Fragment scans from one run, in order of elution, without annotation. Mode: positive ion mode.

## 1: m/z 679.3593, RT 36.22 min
662.5159 100
661.6740 80
619.2305 52
594.2257 43
410.1018 38
660.5569 37
644.2151 27
494.5594 25
533.4413 24
510.4078 23
622.9521 22
301.2561 21
663.4294 21
621.4321 20

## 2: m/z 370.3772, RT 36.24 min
352.2857 100
325.2971 73
353.2809 55
329.0410 30
328.1055 30
285.1385 18
106.0558 14
310.2262 13
148.1489 9
227.0478 9
180.0638 9
211.0261 8
244.2593 7
240.1032 7

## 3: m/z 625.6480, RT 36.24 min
569.3153 100
513.2543 51
341.3029 26
285.2185 13
267.2122 5
219.1722 5
95.0852 5
261.8916 5
603.6238 5
531.2736 4
190.2013 4
609.4539 4
124.0501 4
257.0736 4

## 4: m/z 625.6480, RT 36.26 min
569.3276 100
341.2540 22
314.2691 9
285.1680 8
313.3620 8
513.3546 8
267.2388 4
567.2949 4
339.4019 3
607.4521 3
608.5019 2

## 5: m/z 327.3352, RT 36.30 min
98.9839 100
174.9919 20
233.0346 18
164.9200 15
153.0695 9
229.1003 7
251.0461 6
128.9520 5
289.0512 4
109.1011 4
266.9926 4
285.2282 4
196.1778 4
205.8686 3

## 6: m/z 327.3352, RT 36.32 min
250.9923 100
309.2682 35
281.3145 20
267.0548 12
253.1802 11
263.2754 9
174.9520 7
239.1021 6
310.2326 5
181.1826 4
285.1625 4
235.2351 4
245.0863 3
291.1764 3

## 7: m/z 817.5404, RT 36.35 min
219.1731 100
163.1111 20
184.0726 11
342.3054 7
341.3070 6
106.8577 6
652.9536 5
415.2800 5
232.1400 4
113.8785 4
514.8118 4

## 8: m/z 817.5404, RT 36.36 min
632.3492 100
576.3293 92
688.3011 53
799.5930 30
773.3815 9
219.0839 9
754.6498 8
800.6229 8
658.5601 7
774.5588 6
637.6576 6
715.5513 6
689.1591 5
662.3748 5

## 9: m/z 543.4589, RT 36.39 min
525.4701 100
526.4606 42
508.3710 16
498.5533 13
487.0911 10
485.2236 9
480.5575 8
483.3040 8
458.1070 7
458.9197 6
534.9725 6
496.5336 5
279.1224 4
386.3551 4

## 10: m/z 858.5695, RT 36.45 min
207.9974 100
184.0727 36
673.5143 34
120.9658 20
651.5329 12
771.4855 5
110.0211 5
487.2198 3
443.2525 2

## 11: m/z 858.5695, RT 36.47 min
673.4764 100
771.4376 60
651.4873 23
760.6406 18
840.6350 12
207.9155 11
662.4003 5
822.5277 4
506.2947 4
183.9975 3
815.3750 3
772.4220 3
800.5350 3
713.5598 2

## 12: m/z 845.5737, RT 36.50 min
219.1733 100
184.0724 22
163.1111 20
662.4784 17
704.4786 7
203.1410 7
721.5024 7
750.4853 6
380.2109 6
801.2203 6
526.0092 6
417.3940 5
140.8829 5
419.1776 5

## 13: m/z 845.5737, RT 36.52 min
786.4882 100
576.2721 95
827.5813 77
632.4106 46
802.5059 43
721.5139 39
704.5388 24
785.6123 15
660.7678 12
828.5729 12
219.1684 11
631.4481 10
566.5902 9
561.3226 9

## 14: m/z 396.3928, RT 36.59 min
378.3190 100
310.9256 96
353.3235 65
322.1046 52
351.2495 46
331.2785 44
291.3439 38
304.2800 32
207.0127 26
361.0287 25
337.2984 25
130.1651 24
223.0135 23
350.0932 23

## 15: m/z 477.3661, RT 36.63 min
477.3637 100
459.2142 17
460.3538 7
445.3486 4
419.4647 2
235.0929 2
341.3893 2
432.2920 2
435.5230 2
421.0351 2
461.4816 1
391.8748 1
336.3580 1
225.1037 1

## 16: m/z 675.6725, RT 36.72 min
338.3950 100
657.4952 69
615.5162 39
321.2741 35
658.3845 27
589.4228 23
577.5296 21
418.2408 19
573.3939 18
618.4521 18
617.5211 18
389.0779 15
184.0786 14
539.3206 14

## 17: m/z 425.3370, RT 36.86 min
407.3421 100
369.2811 39
340.8288 29
408.3215 25
365.1743 22
339.3600 21
380.4323 16
383.2370 16
299.2481 12
327.3354 10
233.2613 10
379.2200 10
219.1332 10
406.4833 9

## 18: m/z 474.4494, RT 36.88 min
392.2704 100
458.3179 73
336.3249 65
457.3332 46
206.0725 30
233.0831 19
208.0873 16
374.2584 16
128.9530 13
443.3179 12
179.0605 10
220.0873 5
330.2463 5
459.1870 4

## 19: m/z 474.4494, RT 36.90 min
458.3548 100
457.3661 82
336.3755 39
392.3410 33
443.4405 30
411.2868 20
429.4348 15
418.3111 13
374.2592 10
330.2658 8
456.4808 8
208.1274 7
416.1296 6
430.1282 5

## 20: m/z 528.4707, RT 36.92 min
511.5518 100
483.3648 52
510.3773 47
465.3431 32
367.1355 21
442.9783 19
395.4284 19
456.4415 16
383.3776 13
471.4919 13
470.4055 12
512.5270 9
423.1906 9
325.3801 9

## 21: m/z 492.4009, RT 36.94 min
447.3595 100
270.1470 62
474.3432 3
292.2287 2
271.1061 2

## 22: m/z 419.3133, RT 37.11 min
275.0316 100
127.0359 48
293.0927 15
261.0894 14
289.0912 13
85.0863 10
141.0423 9
113.0550 6
71.0900 4
148.9297 4
307.1765 3
279.1198 2

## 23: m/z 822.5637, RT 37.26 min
184.0727 100
386.1669 17
681.5062 10
604.3328 10
639.4918 9
370.1735 8
219.1725 5
341.3044 5
766.4388 4
663.4976 4
201.0882 4
152.0062 2
588.3312 2

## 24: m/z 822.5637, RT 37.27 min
804.5203 100
604.4617 62
766.4666 61
763.6260 51
681.5614 38
386.2437 28
184.0866 21
370.1654 20
779.6842 19
724.5919 14
764.5958 11
699.5787 10
588.3306 8
482.2274 8

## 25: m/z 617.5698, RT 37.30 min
559.5746 100
599.5750 32
334.1396 27
335.1330 21
193.9868 11
554.3705 10
585.4178 10
572.4533 7
509.1952 7
548.0934 7
581.3090 6
467.3462 6
574.6480 5
235.0258 5

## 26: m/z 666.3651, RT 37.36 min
621.3084 100
509.1835 44
565.2457 14
335.1757 12
279.1134 10
453.1209 9
433.1519 8
271.2046 8
223.0510 4
215.1422 4

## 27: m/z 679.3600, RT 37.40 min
662.4409 100
661.4917 82
619.2862 53
660.6807 46
656.8672 29
577.5927 26
594.4382 23
413.0716 23
617.3404 22
459.5270 19
559.3723 19
306.8424 18
605.2836 17
557.5944 17

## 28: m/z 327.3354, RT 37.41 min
98.9840 100
233.0354 59
153.0694 47
251.0462 29
229.0998 15
171.0798 10
164.9203 9
224.9788 8
228.0921 8
152.0619 8
234.0400 8
128.9530 8
215.0697 7
215.0253 5

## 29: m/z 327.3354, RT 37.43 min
250.9482 100
281.1874 19
309.1314 16
267.0856 9
310.2141 7
133.0888 7
285.1455 5
135.1670 3
227.1689 3
225.1937 3
169.0607 3
183.0753 2
175.0229 2
238.9464 2

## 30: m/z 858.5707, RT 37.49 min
207.9973 100
673.5137 32
184.0728 26
120.9657 22
509.2021 16
651.5325 12
760.4296 7
771.4918 6
110.0210 4
531.1808 4
549.1906 3
95.0854 2
691.5228 2
91.0547 2

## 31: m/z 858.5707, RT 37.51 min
673.5145 100
771.4773 48
760.5082 27
651.6140 25
509.1583 16
799.2511 14
207.8241 13
840.5076 10
531.2298 7
717.4847 4
815.3910 3
675.6495 2
691.5178 2
574.1718 2

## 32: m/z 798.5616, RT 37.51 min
615.4941 100
184.0727 39
146.9812 14
739.4840 9
575.5062 3

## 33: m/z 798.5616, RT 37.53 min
739.6010 100
615.5210 14
780.5386 6
755.4816 5
657.6036 4
526.3931 3
544.3527 2

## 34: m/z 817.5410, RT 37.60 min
799.6594 100
481.2431 51
719.8021 30
757.6483 28
785.6554 23
457.3932 19
774.5770 17
617.4494 16
554.8994 12
311.3474 12
383.3245 12
761.4696 11
676.4969 11
760.4873 10

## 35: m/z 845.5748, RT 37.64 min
219.1735 100
163.1113 41
364.1851 21
470.2265 12
662.4792 10
346.1762 7
184.0731 6
526.2911 3
802.4790 2
167.9539 2
410.7281 2

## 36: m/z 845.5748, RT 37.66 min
688.3795 100
632.3605 33
526.3682 13
219.1045 9
786.5182 9
470.2216 8
576.2391 6
744.5034 6
660.5498 4
827.4830 3

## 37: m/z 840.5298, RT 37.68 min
822.5552 100
606.3812 38
699.5731 24
681.5712 19
779.5626 15
341.3208 14
655.5509 13
804.6016 13
588.4075 12
663.4875 9
622.4351 6
482.3512 6
464.4194 5
797.4895 5

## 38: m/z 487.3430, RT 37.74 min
470.3152 100
469.3044 64
348.2783 27
404.2440 22
471.3141 15
386.2919 6
207.9652 5
205.9923 3
292.1798 3
349.3215 2

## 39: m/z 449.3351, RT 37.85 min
449.3409 100
431.3262 74
361.2893 34
393.0870 16
432.3274 14
391.3430 12
417.4497 12
413.4609 11
291.3290 10
379.3623 9
356.2739 9
351.3423 8
287.2994 7
377.4235 7

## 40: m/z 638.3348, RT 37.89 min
582.2440 100
526.1810 38
581.2381 16
393.0848 13
525.1786 9
394.0869 9
338.0266 5
469.1107 4
128.9543 4
470.1186 3
312.0892 3
544.6557 3
413.4898 3
354.1321 3

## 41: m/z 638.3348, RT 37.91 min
582.2806 100
581.2408 15
638.3437 11
525.2507 4
526.2618 3

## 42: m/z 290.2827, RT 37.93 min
290.2859 100
273.1472 30
272.0582 20
227.1070 5
245.1248 3
217.1644 3
204.9569 3
246.2615 2
158.8976 2
113.0259 2
190.0283 2
248.1523 2
187.0085 1
229.1879 1

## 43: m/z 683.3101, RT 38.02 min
665.8076 100
638.3446 67
598.1957 49
629.8547 26
666.5938 22
357.2658 22
647.3854 20
585.4537 19
437.3113 19
667.5988 19
523.5280 16
627.4514 16
664.5447 16
255.0934 15

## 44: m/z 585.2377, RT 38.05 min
568.1230 100
211.1047 20
339.9460 13
566.4557 2

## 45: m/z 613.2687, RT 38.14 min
595.5196 100
358.1587 73
557.2142 55
569.3658 53
550.8897 47
555.1825 36
302.1623 31
303.1155 26
325.2044 22
528.3593 15
354.8837 15
227.1635 14
594.3622 12
519.9394 12

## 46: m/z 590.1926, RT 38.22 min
590.1921 100
133.0855 10
334.2320 9
194.1144 8
247.2030 5
255.2244 4
291.2320 4
345.6508 4
459.8590 4
128.9538 4
275.2101 4
419.8550 4
169.9481 3
467.7451 3

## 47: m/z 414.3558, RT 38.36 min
302.1441 100
128.9530 55
301.1410 45
344.9739 42
189.0155 39
171.0054 20
343.2831 18
260.2301 16
335.6848 14
356.7417 13
228.8156 13
276.9124 13
250.0955 13

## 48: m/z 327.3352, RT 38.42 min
98.9839 100
233.0360 22
174.9917 15
164.9198 11
153.0693 10
128.9532 7
251.0445 7
171.0809 6
266.9841 4
165.8436 4
134.9673 3
165.9038 3

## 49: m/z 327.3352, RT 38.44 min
251.0050 100
281.2228 27
309.2524 17
175.0070 7
267.1029 7
310.2296 5
245.0647 5
255.1843 4
282.1945 3
263.2234 3
243.0194 3
270.1595 3
235.1865 3
122.9669 3

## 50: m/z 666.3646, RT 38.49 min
621.3082 100
509.1834 45
453.1198 11
279.1132 10
335.1756 10
565.2443 10
271.2050 9
433.1519 9
223.0513 6
215.1421 4

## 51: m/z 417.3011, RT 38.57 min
400.2715 100
334.2036 50
206.0009 25
170.0734 9
401.2580 6
278.2408 4
214.2561 4
212.0903 3
399.2491 3
335.2525 2

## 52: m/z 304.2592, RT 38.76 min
304.2988 100
303.2866 32
304.2632 7
304.1330 1
304.1589 1
304.2126 1
304.1824 1

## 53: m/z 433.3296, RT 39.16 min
98.9840 100
210.9495 27
208.9524 22
320.9186 5
212.9462 4
322.9160 3
416.2882 3
350.2418 2

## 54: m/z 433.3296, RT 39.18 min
320.8684 100
322.8475 71
318.8667 15
210.9486 9
416.3362 9
321.9666 7
208.9670 7
293.1855 5
274.9995 5
415.3235 4
127.0507 4
323.9160 3
350.3531 3
85.0820 3

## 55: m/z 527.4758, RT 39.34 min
509.2998 100
510.4965 43
482.4787 39
469.5096 27
464.4724 18
365.1718 13
437.4646 12
500.1622 10
467.2684 10
341.1806 10
466.2449 10
297.2980 9
342.3898 9
385.0881 9

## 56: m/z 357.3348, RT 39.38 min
339.2610 100
245.1506 70
301.1739 27
299.2051 16
133.0072 16
114.9078 15
272.7532 15
297.3080 13
335.9512 12
323.1063 8
215.2233 8
311.2744 7
340.8740 7
225.0282 7

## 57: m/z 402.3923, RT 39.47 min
135.0386 100
283.2628 99
384.3299 51
118.0415 50
350.7572 16
386.9911 16
376.0830 16
214.0367 15
399.8485 14
91.8647 11

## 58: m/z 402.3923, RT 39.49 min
384.3107 100
366.4187 63
283.2660 26
386.3286 21
356.9799 20
272.1946 18
342.1567 15
269.2701 14
316.9002 12
326.0812 11
173.0193 11
103.0443 10
356.0822 10
118.0698 9

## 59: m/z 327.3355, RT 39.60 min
98.9840 100
174.9914 29
164.9198 12
233.0340 7
282.2713 5
266.9839 5
105.0333 5
133.0858 5
282.1277 4

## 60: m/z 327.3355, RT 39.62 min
251.0035 100
281.2651 21
309.1723 18
174.9196 13
267.1331 7
263.1447 5
282.2082 5
255.0942 4
268.2354 4

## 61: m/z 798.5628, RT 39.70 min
184.0724 100
294.3141 30
615.4906 26
129.0541 21
392.2859 12
124.8434 8
302.3609 8
480.0417 7
472.2807 7
399.8801 6
311.3080 6
116.9007 6
175.8382 5
98.0180 5

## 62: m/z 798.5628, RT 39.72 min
780.6321 100
657.6436 33
739.5807 32
742.4933 15
544.3771 14
711.5468 13
392.2968 12
184.0919 8
407.3398 7
755.5668 6
788.5564 6
764.6621 6
655.7448 6
247.0444 5

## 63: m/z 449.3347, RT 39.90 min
431.3699 100
432.3495 27
413.3683 21
440.5253 15
393.2769 15
403.2176 14
389.9654 12
404.2308 12
155.0056 11
389.0799 11
151.0354 11
399.7609 11
405.3841 10
386.3390 10

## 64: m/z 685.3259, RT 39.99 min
430.0763 100
429.0523 53
356.1407 16
342.0834 16
667.3663 12
355.1507 12
640.4688 8
341.1356 7
446.2369 6
622.3937 5
641.3507 5
668.3788 4
295.1234 4
627.1171 4

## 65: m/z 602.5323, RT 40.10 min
539.5464 100
557.4979 43
467.4258 8
584.3561 7
517.1521 4
544.5049 4
461.1337 4
546.3125 4
585.4298 3
265.3044 3
555.3050 3
542.5609 3
470.4389 3
540.4064 2

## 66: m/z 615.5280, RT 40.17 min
597.4280 100
530.4858 87
598.4962 66
533.2588 48
358.0395 48
441.2304 41
580.5114 37
557.3516 36
511.2735 34
600.3680 33
360.1842 33
552.3657 33
230.1017 32
461.1600 32

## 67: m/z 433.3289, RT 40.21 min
275.0626 100
141.0538 71
289.1272 65
320.8725 56
293.0716 53
127.1461 49
322.8220 41
307.1596 37
85.0548 21
99.0557 9
318.9271 8
416.2712 7
208.9118 6
210.9172 6

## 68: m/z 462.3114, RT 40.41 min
256.1773 100
444.2725 44
254.2263 37
219.9901 31
206.9495 12
445.1624 12
236.2374 9
178.9810 4
257.1877 4
124.9346 3
417.3286 2
418.1979 2

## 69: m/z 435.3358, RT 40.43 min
322.8651 100
324.9091 34
320.8882 33
417.3223 23
210.8604 15
277.1072 14
142.1077 10
290.1860 10
291.2089 10
323.8464 9
127.0717 8
128.1002 8
294.2093 8
276.1145 7

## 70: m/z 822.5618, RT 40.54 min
804.5420 100
183.9795 15
779.4448 11
681.5906 9
763.5630 7
604.3972 5
496.3410 5
762.8340 4
586.4457 4
766.4437 3
663.5914 3
805.3486 2
780.4478 2
479.7852 2

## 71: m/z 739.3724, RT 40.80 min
598.5050 100
597.5305 78
694.3572 65
721.5282 48
375.2242 34
720.4691 26
641.6065 25
376.3426 23
640.6837 21
696.3817 19
652.5210 15
403.3339 14
615.6388 14
722.4833 13

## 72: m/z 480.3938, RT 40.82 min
435.3170 100
434.3134 21
462.3250 6
463.3556 3

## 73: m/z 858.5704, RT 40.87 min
207.9973 100
673.5135 30
120.9657 22
651.5324 15
184.0731 10
771.4810 5
110.0210 5
509.2018 3
91.0540 3
691.5302 3
117.0688 2
487.2258 2
95.0848 2

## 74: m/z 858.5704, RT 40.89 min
673.5391 100
771.5674 44
651.5482 19
760.5532 14
840.6118 11
208.0302 9
509.3969 4
674.4126 3
814.4960 3
772.6047 3
773.3989 3
691.7416 2
652.3578 2
776.6697 2

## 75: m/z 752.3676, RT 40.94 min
184.0727 100
473.3698 17
185.0766 9
457.3756 8
194.1149 7
124.9995 5
210.1092 5
581.5063 4
471.3516 3
526.8636 2
314.9507 2
609.7191 2
191.1157 2
207.0452 2

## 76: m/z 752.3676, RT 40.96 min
184.0789 100
610.5565 60
653.7599 57
734.5228 54
473.3929 49
733.5592 38
359.2946 28
497.4006 28
184.9846 26
611.4359 24
669.9313 23
533.6110 21
360.2805 20
447.2200 17

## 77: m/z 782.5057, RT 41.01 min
219.1734 100
260.1634 51
346.1747 36
303.1691 24
184.0726 12

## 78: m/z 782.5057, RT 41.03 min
564.3158 100
260.0849 39
346.1066 38
641.4756 7
303.0953 7
219.0538 6
723.4625 3
764.6230 3
183.9874 2

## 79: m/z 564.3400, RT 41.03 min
219.1736 100
260.1637 32
346.1750 29

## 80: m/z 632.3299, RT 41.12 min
576.3107 100
614.3902 81
163.0322 56
545.3943 56
293.3466 24
547.0225 22
427.1961 21
463.9406 20
622.9233 20
585.7659 19
443.2858 19
343.3471 18
520.1966 18
370.0485 16

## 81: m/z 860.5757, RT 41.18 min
675.3655 100
773.5188 56
762.5743 21
842.3103 17
843.1260 15
800.5399 11
653.5840 11
801.5524 10
509.3339 10
817.7155 10
719.5485 8
771.5614 7
404.3292 7
692.5103 6

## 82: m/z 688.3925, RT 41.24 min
433.0655 100
670.5201 57
603.4959 53
431.0117 53
343.0234 40
432.2425 37
606.3500 32
671.5706 31
590.5923 30
376.1986 29
594.2739 25
587.6452 24
595.1927 21
508.4261 20

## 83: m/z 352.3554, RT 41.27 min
335.2669 100
334.1067 84
282.2247 25
317.3119 24
268.2346 15
266.9484 13
226.2281 13
252.1735 12
278.1619 10
294.0637 10
280.1831 10
292.8991 10
319.3311 9
322.9555 9

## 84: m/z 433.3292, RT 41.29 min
289.0153 100
275.0523 97
141.0393 54
127.0391 52
320.8739 23
307.2155 20
85.0682 17
322.8494 16
293.0600 16
99.0541 12
148.9755 7
318.9461 3
208.8757 3

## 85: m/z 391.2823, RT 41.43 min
373.3252 100
149.0343 53
279.1328 46
347.0634 25
262.0098 20
265.1097 19
195.0487 19
167.0602 17
374.0657 15
123.0418 14
303.1636 11
333.2604 11
317.2587 11
261.0528 9

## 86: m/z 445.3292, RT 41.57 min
445.3347 100
149.0229 36
428.3064 36
362.2597 26
206.0723 17
359.0258 8
170.0959 7
341.0154 5
154.0410 4
306.3151 4
330.2216 3
432.1948 3
242.8101 3
191.0361 2

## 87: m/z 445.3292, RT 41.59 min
428.3148 100
307.2447 65
427.4178 52
362.2296 52
287.0386 33
139.1089 32
289.1598 31
429.1960 29
206.0819 23
141.1689 18
220.1289 13
205.0650 10
369.3013 9
357.2122 7

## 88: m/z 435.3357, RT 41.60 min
98.9839 100
154.1220 56
171.1485 53
210.9490 17
225.1475 9
212.9458 6
208.9521 5
100.9879 2

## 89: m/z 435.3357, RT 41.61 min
322.8891 100
324.8608 44
320.9300 36
171.1754 30
418.3461 21
417.3991 17
210.9134 17
323.9293 16
276.1783 14
290.1417 12
291.1863 11
154.0810 9
127.1011 8
141.1139 8

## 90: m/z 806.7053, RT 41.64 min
435.3356 100
748.7150 41
788.6418 31
665.5532 24
719.4427 17
538.2731 9
797.7700 8
747.0603 7
789.5093 7
436.1930 6
763.5619 6
184.0432 5
683.7637 5
552.2830 5

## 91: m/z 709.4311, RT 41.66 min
691.7803 100
611.5657 65
624.0720 63
663.7518 51
692.6198 43
646.6975 43
690.6443 41
589.7308 38
664.7738 38
673.0676 35
650.5121 27
651.5001 24
465.0853 24
649.2454 23

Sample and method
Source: Mus musculus
Instrument: LTQ Orbitrap Velos
Study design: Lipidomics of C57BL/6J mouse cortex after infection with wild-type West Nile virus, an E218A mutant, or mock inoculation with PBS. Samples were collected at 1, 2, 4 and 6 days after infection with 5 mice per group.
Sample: treatment: wild-type West Nile virus; material: brain cortex; method: LC-MS/MS lipidomics, positive mode, C18 150 mm; extract: MPLEx chloroform/methanol, lipid phase; time: 4 days; strain: C57BL/6J
Title: Mouse cortex lipidome response to West Nile Virus
Keywords: omics, lipidomics, WNV
